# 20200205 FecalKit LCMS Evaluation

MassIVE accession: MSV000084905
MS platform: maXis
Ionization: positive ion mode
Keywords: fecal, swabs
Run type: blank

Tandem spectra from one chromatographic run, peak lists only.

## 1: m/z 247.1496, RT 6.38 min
100.9426 (48), 124.0603 (999), 148.8775 (54), 152.9723 (59), 168.0171 (47), 171.0101 (63), 176.1021 (48), 185.1094 (51), 189.0963 (101), 190.9086 (47), 194.1130 (61), 212.1249 (113), 213.1314 (55), 215.1290 (47)

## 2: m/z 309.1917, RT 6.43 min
130.9764 (59), 137.0753 (64), 178.0289 (46), 181.9235 (50), 185.0246 (53), 203.0536 (46), 212.8454 (50), 222.1519 (58), 242.1390 (75), 243.1078 (50), 251.1109 (88), 254.1126 (75), 307.1722 (52), 309.1949 (999)

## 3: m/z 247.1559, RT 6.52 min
84.9260 (58), 120.0336 (69), 124.0604 (999), 125.0624 (61), 148.0706 (112), 159.0167 (66), 166.9520 (55), 173.9922 (68), 189.1058 (119), 203.1224 (127), 205.0966 (55), 206.1279 (102), 212.1279 (57), 247.1536 (242)

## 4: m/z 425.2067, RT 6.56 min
123.0234 (166), 136.9030 (101), 253.0936 (119), 262.9691 (133), 324.3055 (110), 333.7703 (107), 364.9231 (110), 366.1797 (119), 366.3883 (119), 371.1445 (119), 374.4591 (101), 402.4662 (136), 404.3260 (107), 425.2086 (999)

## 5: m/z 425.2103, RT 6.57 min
121.0392 (76), 121.0850 (67), 153.0718 (74), 188.8990 (81), 233.8740 (72), 265.2321 (67), 288.8186 (70), 363.1647 (74), 375.0104 (67), 379.8805 (67), 401.1934 (72), 407.2448 (79), 423.2806 (67), 425.2068 (999)

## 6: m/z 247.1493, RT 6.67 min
84.9954 (54), 124.0609 (999), 125.0685 (57), 148.0653 (126), 149.0500 (57), 184.9756 (53), 185.1128 (111), 191.0506 (53), 194.1161 (91), 203.1205 (185), 206.1247 (215), 212.1268 (166), 221.1332 (165), 247.1506 (154)

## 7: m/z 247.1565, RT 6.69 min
82.9479 (32), 124.0617 (999), 125.0663 (107), 148.0625 (60), 163.9396 (30), 165.0928 (33), 166.0942 (30), 176.1040 (32), 185.0769 (32), 203.1197 (140), 212.1234 (87), 221.1329 (147), 227.0281 (36), 235.1483 (33)

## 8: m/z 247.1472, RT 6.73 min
110.0790 (56), 124.0624 (999), 125.0640 (134), 148.9673 (53), 176.1003 (83), 185.1111 (66), 186.1071 (69), 203.1161 (119), 205.1192 (58), 206.1247 (107), 207.1175 (50), 212.1314 (54), 221.1339 (172), 230.9164 (53)

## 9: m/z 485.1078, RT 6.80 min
133.0732 (15), 198.0334 (15), 205.0676 (18), 208.0119 (18), 217.9857 (17), 223.0438 (19), 255.2091 (17), 261.0732 (17), 306.8921 (17), 403.2067 (21), 419.3420 (18), 441.7628 (19), 483.2707 (40), 485.1093 (999)

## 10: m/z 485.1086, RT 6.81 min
153.0062 (15), 178.0397 (17), 208.9524 (13), 239.1063 (21), 252.0424 (14), 299.1699 (17), 333.0128 (12), 348.7780 (13), 353.1838 (34), 366.1378 (13), 411.9325 (13), 456.1779 (13), 483.2339 (27), 485.1097 (999)

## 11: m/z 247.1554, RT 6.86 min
106.0566 (39), 124.0613 (999), 125.0608 (80), 140.9358 (47), 148.0654 (61), 189.0947 (64), 203.1201 (144), 206.1250 (87), 208.1240 (39), 212.1254 (98), 221.1335 (49), 222.1429 (70), 224.9092 (40), 237.9460 (35)

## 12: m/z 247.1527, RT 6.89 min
81.0384 (47), 124.0599 (999), 125.0637 (127), 136.8544 (43), 148.0633 (84), 149.0652 (74), 154.9980 (60), 169.9978 (55), 193.0632 (45), 197.1016 (60), 203.1188 (87), 206.1207 (59), 212.1298 (57), 247.1534 (195)

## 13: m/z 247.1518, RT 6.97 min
107.0330 (39), 124.0614 (999), 125.0631 (78), 126.0635 (43), 130.0959 (32), 176.0999 (54), 185.1146 (41), 203.1221 (135), 206.1172 (43), 212.1276 (167), 230.1184 (33), 247.1504 (107)

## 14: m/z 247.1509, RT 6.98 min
83.0299 (107), 84.0369 (41), 124.0615 (999), 125.0559 (43), 125.9619 (33), 147.0179 (45), 203.1190 (77), 207.1259 (33), 212.1296 (74), 221.1301 (244), 224.1378 (35), 247.1508 (170)

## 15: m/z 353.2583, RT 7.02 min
107.0594 (141), 113.0518 (122), 137.0354 (116), 256.9810 (141), 263.1655 (116), 309.1554 (130), 310.3236 (122), 313.2843 (226), 331.2929 (999), 332.2910 (207), 333.2922 (119), 337.9906 (119), 351.2218 (260), 353.2604 (730)

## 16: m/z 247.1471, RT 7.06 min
82.0419 (42), 124.0609 (999), 125.0613 (109), 149.0567 (41), 165.0944 (47), 169.0799 (49), 185.1066 (124), 189.0964 (44), 191.0545 (42), 194.1182 (68), 204.1236 (43), 206.1161 (59), 209.9324 (42), 221.1319 (78)

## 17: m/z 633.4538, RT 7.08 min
100.9218 (95), 135.0898 (98), 211.0750 (104), 311.2780 (135), 324.0929 (89), 401.3406 (113), 532.0274 (138), 537.3237 (95), 547.8627 (107), 551.1643 (98), 563.8768 (113), 585.9521 (120), 631.4650 (101), 633.4577 (999)

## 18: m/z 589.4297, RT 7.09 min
80.9167 (126), 115.0099 (102), 149.0583 (97), 181.0499 (136), 185.0962 (107), 195.0865 (85), 199.9630 (85), 233.0964 (102), 239.1160 (119), 300.8606 (90), 323.1421 (85), 329.9203 (95), 558.0249 (129), 589.4261 (999)

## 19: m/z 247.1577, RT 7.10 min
124.0600 (999), 125.0643 (127), 148.0611 (111), 165.0898 (121), 166.9797 (63), 189.0850 (110), 194.1126 (210), 203.1214 (131), 212.0875 (62), 212.1232 (93), 221.1299 (106), 222.8773 (84), 225.0811 (65), 247.1551 (156)

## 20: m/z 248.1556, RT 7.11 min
124.0601 (999), 125.0681 (66), 148.0622 (37), 149.0667 (68), 165.0910 (69), 168.8725 (37), 169.0117 (71), 188.9455 (40), 189.0916 (57), 203.1186 (68), 206.1213 (63), 212.1254 (148), 213.1286 (44), 221.1306 (43)

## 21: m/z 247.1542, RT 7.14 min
83.0525 (52), 124.0612 (999), 125.0637 (67), 155.0326 (36), 185.1062 (45), 194.1156 (32), 203.1181 (107), 204.1370 (36), 206.1236 (78), 212.1275 (82), 213.1309 (69), 221.1342 (73)

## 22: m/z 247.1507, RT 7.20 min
124.0606 (999), 125.0639 (124), 194.1161 (36), 203.1194 (67), 206.1199 (39), 212.1325 (65), 221.1316 (103), 247.1488 (129)

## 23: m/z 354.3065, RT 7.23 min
99.0332 (100), 113.0482 (136), 129.0455 (89), 147.0566 (104), 164.8502 (89), 251.2703 (85), 275.2273 (104), 286.8235 (108), 295.2634 (122), 313.2825 (390), 331.2924 (999), 332.2963 (185), 352.3414 (87), 354.3101 (380)

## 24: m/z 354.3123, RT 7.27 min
107.0585 (125), 109.0739 (101), 113.0513 (114), 123.0491 (153), 176.9831 (135), 178.8692 (106), 181.0677 (125), 277.1330 (130), 283.1426 (138), 288.9035 (114), 313.2840 (140), 313.3638 (106), 331.2918 (999), 352.2925 (106)

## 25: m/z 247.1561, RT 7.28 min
124.0612 (999), 125.0641 (79), 203.1203 (51), 212.1262 (123), 221.1346 (62)

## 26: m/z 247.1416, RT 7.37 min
124.0608 (999), 125.0652 (38), 148.0648 (49), 165.0942 (36), 176.0990 (32), 203.1204 (110), 221.1437 (33)

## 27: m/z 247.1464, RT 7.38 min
82.9114 (54), 124.0603 (999), 125.0621 (113), 148.0634 (170), 182.0104 (51), 189.0917 (64), 203.1222 (35), 206.1204 (73), 210.1272 (32), 213.1259 (36), 221.1336 (67), 222.1374 (38), 222.1722 (37), 247.1503 (142)

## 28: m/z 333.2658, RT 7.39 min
124.9762 (75), 133.9274 (70), 150.0053 (79), 154.9757 (77), 165.8527 (79), 196.0031 (106), 204.8616 (82), 209.0045 (57), 216.9041 (61), 232.9416 (59), 290.9902 (63), 292.0283 (61), 297.0359 (79), 333.2663 (999)

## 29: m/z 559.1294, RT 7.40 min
128.9283 (85), 177.0902 (128), 188.9204 (83), 235.0826 (79), 236.1180 (70), 250.9611 (79), 259.1226 (70), 371.2004 (94), 373.1543 (113), 399.1427 (89), 405.9084 (75), 446.1147 (79), 492.7456 (72), 559.1285 (999)

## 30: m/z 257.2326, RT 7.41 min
75.0140 (60), 80.9170 (80), 85.0709 (65), 88.0439 (62), 95.0562 (190), 97.0327 (64), 99.0506 (75), 101.0332 (59), 103.0462 (332), 123.0170 (77), 135.0860 (62), 150.0953 (62), 222.1176 (65), 257.2324 (999)

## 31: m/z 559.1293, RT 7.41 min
149.0708 (34), 157.0674 (46), 158.0064 (30), 206.9768 (37), 210.0724 (39), 253.0921 (33), 301.1993 (72), 311.1176 (31), 315.1810 (31), 357.1385 (36), 454.1665 (30), 515.3703 (39), 557.3454 (32), 559.1266 (999)

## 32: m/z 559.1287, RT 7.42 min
101.0312 (12), 159.0939 (9), 163.0984 (10), 188.8338 (10), 223.0449 (12), 298.0723 (9), 301.1960 (38), 323.1357 (11), 336.9470 (9), 357.0594 (13), 372.0923 (20), 373.0915 (18), 374.0925 (17), 559.1287 (999)

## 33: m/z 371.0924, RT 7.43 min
248.9757 (141), 250.9565 (201), 251.1843 (105), 266.9763 (110), 281.0380 (146), 284.9968 (604), 285.9981 (264), 299.0471 (157), 302.2056 (110), 337.1592 (133), 355.0597 (999), 356.0673 (371), 369.1757 (131), 371.0975 (199)

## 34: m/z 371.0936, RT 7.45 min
95.0192 (131), 120.9507 (142), 170.9809 (121), 225.0272 (135), 266.9905 (252), 267.1040 (256), 268.9750 (218), 279.1075 (138), 284.9990 (425), 299.0447 (176), 302.1999 (118), 353.8232 (138), 355.0602 (999), 356.0630 (398)

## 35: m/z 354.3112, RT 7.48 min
76.9731 (203), 80.9159 (150), 99.0330 (284), 101.0129 (110), 113.0531 (130), 147.0591 (237), 216.9062 (139), 226.9356 (116), 295.2671 (145), 314.2939 (188), 331.2930 (999), 332.2969 (199), 333.2974 (152), 354.3092 (152)

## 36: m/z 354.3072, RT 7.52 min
74.9941 (164), 76.9730 (100), 81.0399 (105), 99.0336 (192), 117.0513 (100), 123.0955 (140), 131.0616 (215), 147.0627 (166), 295.1375 (181), 295.2771 (140), 313.2816 (376), 314.2802 (135), 331.2947 (999), 332.2959 (452)

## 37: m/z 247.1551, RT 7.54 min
107.0315 (34), 124.0606 (999), 125.0657 (148), 165.0829 (37), 203.1190 (68), 212.1279 (70), 221.1329 (87), 247.1541 (107)

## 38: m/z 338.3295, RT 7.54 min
111.0520 (66), 113.1056 (90), 121.0775 (167), 136.8980 (87), 137.0738 (64), 149.1072 (71), 172.0182 (69), 184.8705 (67), 184.9615 (62), 200.8409 (66), 279.1418 (82), 302.8110 (75), 321.3031 (112), 338.3317 (999)

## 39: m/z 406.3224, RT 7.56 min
109.0719 (89), 135.0917 (73), 179.0808 (68), 184.8749 (62), 184.9619 (64), 221.1544 (71), 237.0846 (66), 360.3252 (185), 364.8526 (84), 375.0040 (93), 384.1953 (71), 389.8439 (80), 404.1922 (91), 406.3240 (999)

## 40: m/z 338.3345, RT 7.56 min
83.0556 (89), 86.0275 (83), 95.0559 (218), 97.0694 (104), 114.0632 (87), 121.0748 (89), 135.0935 (85), 193.0682 (85), 198.1811 (91), 241.1090 (115), 303.3032 (110), 304.3028 (83), 321.3045 (129), 338.3318 (999)

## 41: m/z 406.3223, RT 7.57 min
177.0011 (86), 184.0036 (67), 211.0568 (66), 251.0836 (74), 345.2263 (62), 347.2025 (77), 349.2701 (62), 358.8579 (76), 360.3026 (118), 362.3246 (66), 371.8522 (99), 380.8989 (71), 381.3918 (87), 406.3237 (999)

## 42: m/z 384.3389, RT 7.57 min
79.9928 (56), 97.0349 (89), 99.0859 (71), 100.0482 (79), 129.0851 (68), 163.0555 (65), 200.9314 (59), 254.2356 (68), 303.2946 (144), 321.3085 (164), 327.0486 (64), 338.3333 (999), 339.3334 (281), 382.3271 (77)

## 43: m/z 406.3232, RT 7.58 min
80.9151 (177), 123.0206 (119), 125.1103 (116), 147.0551 (145), 177.0432 (122), 221.1520 (197), 221.1741 (122), 242.8325 (125), 289.1314 (151), 324.1526 (183), 326.2705 (154), 363.2858 (145), 391.2589 (113), 406.3236 (999)

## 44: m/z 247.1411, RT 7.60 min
124.0609 (999), 125.0639 (133), 129.9148 (30), 148.0647 (182), 149.0690 (31), 169.0654 (30), 189.0957 (34), 194.1109 (47), 203.1122 (40), 212.1241 (41)

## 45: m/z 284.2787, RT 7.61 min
80.9146 (999), 88.0456 (522), 95.0565 (630), 99.0390 (799), 102.0656 (507), 123.0533 (646), 148.9135 (522), 151.0246 (630), 155.0509 (661), 167.1264 (661), 198.0060 (568), 220.8486 (953), 265.1627 (876), 267.1091 (646)

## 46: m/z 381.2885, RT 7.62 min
80.9156 (330), 95.0565 (182), 97.0736 (126), 107.0553 (154), 123.0153 (145), 209.0594 (324), 297.1164 (129), 303.0476 (135), 309.1277 (119), 335.1957 (242), 338.3341 (587), 358.9747 (141), 379.1505 (242), 381.2901 (999)

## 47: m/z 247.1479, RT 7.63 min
111.0884 (37), 121.0765 (34), 124.0620 (999), 125.0663 (105), 148.0637 (50), 165.0919 (120), 176.1012 (39), 187.0633 (37), 194.1137 (82), 203.1213 (66), 206.1236 (57), 214.1216 (35), 221.1354 (48), 226.0244 (34)

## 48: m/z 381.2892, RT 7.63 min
95.0599 (106), 99.0640 (154), 137.0318 (101), 163.0490 (106), 262.9923 (98), 281.7489 (90), 296.1534 (90), 297.1683 (125), 337.9784 (93), 338.3292 (106), 350.1420 (93), 366.1512 (109), 379.1634 (167), 381.2896 (999)

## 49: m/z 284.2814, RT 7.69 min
81.0361 (91), 90.9454 (86), 97.0719 (188), 107.9291 (89), 127.0837 (94), 165.8439 (141), 167.1293 (105), 179.1252 (58), 203.1614 (183), 217.0856 (44), 228.9490 (100), 243.1267 (69), 267.1015 (77), 284.2807 (999)

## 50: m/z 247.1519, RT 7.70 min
107.9443 (32), 124.0612 (999), 125.0650 (110), 148.0642 (147), 165.0895 (69), 194.1116 (39), 203.1221 (31), 206.1209 (71), 221.1284 (30)

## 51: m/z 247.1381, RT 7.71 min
107.0323 (36), 107.9397 (32), 111.0164 (33), 111.0903 (32), 124.0614 (999), 125.0639 (245), 148.0663 (55), 176.1037 (45), 184.1057 (40), 189.0782 (36), 193.9991 (49), 194.1292 (37), 206.1233 (99)

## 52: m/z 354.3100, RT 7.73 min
81.0377 (97), 99.0142 (121), 124.0611 (155), 163.1261 (95), 250.0770 (163), 261.1310 (116), 265.2199 (92), 303.2522 (92), 313.2787 (177), 314.2881 (132), 331.2923 (999), 332.2936 (264), 352.0781 (92), 354.3079 (100)

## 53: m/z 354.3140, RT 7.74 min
85.0690 (121), 89.0087 (127), 99.0345 (230), 101.0313 (161), 111.0884 (131), 131.0638 (289), 213.0302 (99), 306.3045 (95), 313.2787 (728), 314.2818 (213), 331.2943 (999), 332.2976 (306), 349.3045 (142), 354.3103 (661)

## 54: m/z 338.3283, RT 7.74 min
83.0531 (901), 86.0336 (467), 97.0327 (402), 97.0731 (999), 111.0529 (380), 114.0683 (945), 142.0967 (391), 151.1239 (402), 167.1209 (413), 209.0656 (434), 221.1000 (586), 245.1412 (424), 277.0539 (434), 336.1769 (586)

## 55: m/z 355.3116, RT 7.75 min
76.9715 (96), 77.9724 (77), 99.0376 (82), 113.0493 (289), 117.0455 (191), 125.1068 (90), 161.0332 (82), 253.2757 (100), 313.2783 (176), 314.2869 (193), 331.2917 (999), 332.2980 (375), 333.2907 (130), 355.3098 (222)

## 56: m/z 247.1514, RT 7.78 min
107.9394 (46), 124.0607 (999), 125.0639 (106), 148.0645 (35), 212.1223 (42), 221.1381 (40), 247.1520 (165)

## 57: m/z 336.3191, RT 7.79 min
95.0586 (340), 111.0536 (262), 111.0887 (354), 113.0657 (248), 123.0521 (298), 152.0852 (248), 218.1784 (262), 226.1996 (312), 240.2131 (645), 270.9606 (262), 300.7884 (319), 301.2735 (347), 319.2845 (999), 334.2678 (290)

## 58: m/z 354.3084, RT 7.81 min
78.9870 (77), 99.0347 (176), 101.0129 (98), 111.0366 (98), 113.0489 (117), 127.0662 (80), 131.0684 (86), 153.0320 (93), 253.2227 (84), 295.2705 (185), 313.2786 (259), 331.2944 (999), 332.2957 (203), 354.3107 (316)

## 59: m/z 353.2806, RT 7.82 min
74.9941 (110), 83.0561 (196), 86.9923 (229), 113.0509 (210), 147.0605 (279), 153.0836 (124), 157.0822 (132), 173.1176 (119), 307.8219 (124), 313.2784 (328), 331.2920 (999), 332.3009 (254), 351.1654 (149), 351.2023 (130)

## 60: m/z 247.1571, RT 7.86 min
124.0607 (999), 125.0650 (104), 165.0911 (34)

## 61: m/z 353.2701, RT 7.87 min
74.9928 (194), 85.0717 (119), 99.0357 (303), 113.0509 (210), 132.9632 (106), 154.0639 (124), 219.1231 (119), 240.0440 (127), 279.1470 (140), 295.2639 (124), 313.2837 (230), 331.2939 (999), 349.2910 (114), 351.1703 (191)

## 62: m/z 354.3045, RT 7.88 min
78.9879 (124), 99.0346 (258), 113.0313 (103), 123.0199 (105), 129.0474 (134), 147.0683 (103), 168.8461 (105), 196.0826 (97), 295.2658 (103), 308.8867 (116), 313.2794 (592), 314.2823 (237), 331.2940 (999), 332.2895 (258)

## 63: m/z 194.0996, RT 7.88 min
123.9607 (116), 134.0761 (86), 135.0176 (298), 135.0540 (81), 194.0999 (999)

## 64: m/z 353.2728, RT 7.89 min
76.9724 (579), 85.0691 (170), 99.0338 (170), 101.0157 (124), 111.0911 (186), 113.0500 (202), 158.9438 (232), 193.1815 (127), 253.0876 (167), 313.2802 (229), 314.2793 (127), 331.2883 (999), 332.2943 (307), 353.2780 (315)

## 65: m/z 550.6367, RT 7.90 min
120.9470 (82), 165.0307 (66), 195.1272 (78), 216.9041 (101), 227.9879 (87), 254.8083 (76), 298.3399 (117), 355.0387 (70), 484.7619 (68), 495.2599 (84), 501.9338 (82), 547.3127 (105), 547.4402 (82), 550.6308 (999)

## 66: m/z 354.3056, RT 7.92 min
76.9755 (224), 99.0332 (173), 103.0294 (108), 122.0506 (124), 129.0511 (130), 165.0570 (135), 187.0930 (146), 198.9956 (113), 235.1183 (173), 251.2601 (111), 308.1048 (127), 313.3072 (205), 331.2939 (999), 332.2895 (154)

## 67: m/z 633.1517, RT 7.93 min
154.0622 (80), 213.0050 (86), 265.0476 (76), 281.0423 (119), 327.1339 (95), 332.9258 (87), 337.2155 (82), 377.1075 (82), 377.8318 (82), 433.3452 (93), 459.1280 (82), 492.0576 (80), 630.4699 (126), 633.1509 (999)

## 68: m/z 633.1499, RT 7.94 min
133.0808 (41), 148.9324 (34), 192.9824 (61), 214.0410 (33), 227.1152 (34), 281.1257 (39), 293.1236 (34), 313.1856 (37), 373.0842 (33), 445.1978 (41), 449.8889 (37), 578.3540 (36), 594.9440 (58), 633.1536 (999)

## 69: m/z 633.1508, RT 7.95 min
250.9594 (12), 266.9843 (19), 284.9965 (18), 355.0597 (13), 356.0596 (14), 357.0612 (17), 361.0300 (16), 371.0941 (16), 372.0866 (23), 373.0895 (51), 374.0824 (14), 429.0765 (13), 455.7551 (15), 633.1503 (999)

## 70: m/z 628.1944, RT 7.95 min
207.0131 (472), 223.0444 (457), 224.0487 (454), 250.9543 (253), 266.9846 (421), 268.9858 (322), 281.0361 (530), 299.0487 (286), 355.0579 (791), 356.0591 (265), 357.0551 (343), 371.0888 (999), 372.0941 (740), 445.1107 (295)

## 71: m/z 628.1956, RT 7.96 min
207.0159 (254), 223.0486 (527), 284.9965 (192), 297.0727 (231), 299.0480 (151), 355.0605 (483), 356.0654 (146), 371.0926 (999), 372.0973 (434), 373.0955 (168), 430.0839 (131), 445.1149 (274), 446.1131 (139), 625.0346 (146)

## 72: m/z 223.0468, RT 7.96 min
84.9081 (238), 97.0424 (375), 141.9195 (232), 147.0397 (262), 148.9975 (220), 155.9480 (446), 156.9632 (238), 170.9160 (274), 182.9386 (226), 190.9775 (738), 200.9533 (999), 207.0146 (678), 208.9908 (541), 223.0443 (761)

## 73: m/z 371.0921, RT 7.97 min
111.0516 (99), 259.1034 (112), 266.9837 (212), 268.9831 (102), 284.9992 (227), 285.1598 (99), 311.1218 (155), 323.0199 (117), 333.1239 (97), 355.0619 (999), 355.2846 (115), 356.0650 (191), 369.1837 (339), 369.4325 (115)

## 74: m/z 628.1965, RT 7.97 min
207.0134 (253), 208.0199 (173), 223.0498 (173), 224.0455 (178), 266.9824 (246), 267.9863 (235), 281.0440 (153), 341.0071 (162), 343.0016 (178), 355.0605 (999), 356.0592 (226), 371.0901 (728), 372.0947 (600), 445.1167 (253)

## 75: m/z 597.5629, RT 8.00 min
109.0730 (93), 179.0486 (91), 185.8321 (89), 191.0835 (91), 277.2690 (84), 283.1328 (112), 335.1838 (84), 343.1227 (89), 368.9219 (98), 427.3159 (91), 480.9058 (105), 576.2040 (84), 595.3149 (173), 597.5612 (999)

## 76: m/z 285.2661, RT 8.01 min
80.9150 (58), 86.0742 (77), 95.0525 (63), 103.0467 (113), 125.0689 (55), 127.0266 (70), 131.0783 (82), 174.9378 (58), 179.1188 (93), 209.9793 (70), 225.8675 (65), 233.8895 (65), 244.8636 (73), 285.2651 (999)

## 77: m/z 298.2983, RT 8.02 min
146.9778 (64), 155.1160 (80), 170.0942 (94), 184.8700 (54), 231.9678 (64), 239.1171 (65), 239.2149 (62), 240.2265 (90), 250.9851 (60), 253.0291 (60), 266.0059 (95), 294.9731 (60), 295.2895 (60), 298.2989 (999)

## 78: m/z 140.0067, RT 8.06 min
80.9155 (225), 99.0507 (55), 126.9372 (50), 140.0089 (999)

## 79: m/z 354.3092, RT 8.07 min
99.0341 (235), 107.0236 (111), 113.0494 (104), 125.1035 (102), 129.0499 (134), 167.0333 (134), 168.9033 (104), 295.2694 (150), 313.2761 (300), 314.2746 (118), 331.2913 (999), 332.2953 (131), 336.2031 (129), 354.3068 (521)

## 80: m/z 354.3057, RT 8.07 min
76.9716 (119), 85.0146 (96), 99.0349 (480), 100.0352 (95), 113.0539 (169), 115.0303 (150), 127.0670 (95), 131.0607 (93), 153.1402 (115), 193.1007 (107), 273.8704 (109), 313.2831 (651), 314.2873 (195), 331.2936 (999)

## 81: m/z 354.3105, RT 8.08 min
80.9165 (108), 99.0328 (179), 111.0896 (104), 113.0508 (129), 114.0511 (126), 117.0476 (132), 123.0552 (107), 295.2662 (208), 313.2833 (585), 331.2924 (999), 332.2986 (159), 333.2911 (129), 352.2100 (117), 354.3095 (638)

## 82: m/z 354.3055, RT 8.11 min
76.9716 (81), 101.0135 (66), 111.0543 (58), 113.0504 (153), 127.0684 (58), 184.0683 (59), 195.0829 (47), 235.1139 (48), 295.2674 (69), 313.2859 (115), 331.2924 (999), 332.3023 (187), 349.2968 (60), 354.3090 (426)

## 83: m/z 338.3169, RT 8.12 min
83.0545 (954), 86.0284 (705), 97.0329 (624), 97.0706 (573), 100.0454 (683), 109.0718 (492), 123.0907 (866), 156.1098 (484), 165.1398 (374), 254.2377 (565), 268.2509 (580), 282.2717 (404), 321.3041 (999), 322.3032 (360)

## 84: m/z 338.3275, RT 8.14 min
80.9158 (77), 83.0529 (93), 97.0745 (42), 99.0534 (40), 109.0730 (59), 123.0218 (40), 123.0893 (55), 142.0985 (101), 184.8654 (62), 303.2958 (132), 321.3027 (162), 336.2081 (60), 336.3156 (56), 338.3299 (999)

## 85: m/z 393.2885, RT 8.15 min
80.9162 (248), 82.9138 (87), 107.9403 (139), 148.9994 (677), 166.0358 (92), 167.0498 (92), 179.0925 (171), 196.8405 (92), 235.8966 (97), 318.0844 (102), 337.1520 (149), 337.1907 (104), 391.2091 (126), 393.2912 (999)

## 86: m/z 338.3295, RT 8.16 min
79.0233 (136), 83.0548 (92), 95.0544 (116), 121.0743 (101), 125.0674 (108), 125.1097 (93), 163.1247 (115), 184.1535 (92), 184.8704 (124), 240.2155 (77), 254.2352 (99), 303.2892 (120), 321.3100 (88), 338.3316 (999)

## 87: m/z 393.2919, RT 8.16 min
97.0350 (62), 113.1027 (73), 149.0011 (999), 150.0049 (283), 167.0140 (372), 168.0131 (129), 242.8372 (71), 298.1195 (82), 313.1565 (78), 325.1206 (60), 350.2849 (62), 351.1400 (89), 391.2257 (67), 393.2909 (539)

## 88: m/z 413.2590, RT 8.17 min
80.9143 (50), 82.9133 (71), 99.0176 (51), 123.0502 (43), 134.9630 (42), 295.0459 (42), 295.1388 (50), 302.1311 (49), 371.1765 (45), 406.0179 (38), 411.1645 (88), 411.2002 (105), 411.2241 (108), 413.2609 (999)

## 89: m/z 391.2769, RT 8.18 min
80.9169 (108), 97.0714 (50), 107.9422 (52), 113.1073 (116), 148.8715 (53), 148.9997 (999), 150.0033 (118), 167.0144 (354), 184.8702 (59), 223.0512 (93), 282.0583 (49), 303.8236 (52), 315.1856 (53), 389.1052 (58)

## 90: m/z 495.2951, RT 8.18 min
98.0408 (72), 99.0175 (60), 123.0531 (105), 199.9888 (57), 212.0757 (66), 237.0905 (52), 249.1800 (79), 265.0838 (54), 320.8651 (52), 341.1063 (52), 379.2440 (52), 433.3468 (61), 492.3594 (66), 495.2932 (999)

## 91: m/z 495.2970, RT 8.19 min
80.9180 (26), 82.9206 (23), 177.0645 (24), 184.8727 (37), 189.0284 (25), 223.0741 (28), 226.9384 (32), 287.0150 (26), 424.3198 (27), 453.1060 (24), 475.3368 (24), 492.4931 (25), 493.2125 (25), 495.2977 (999)
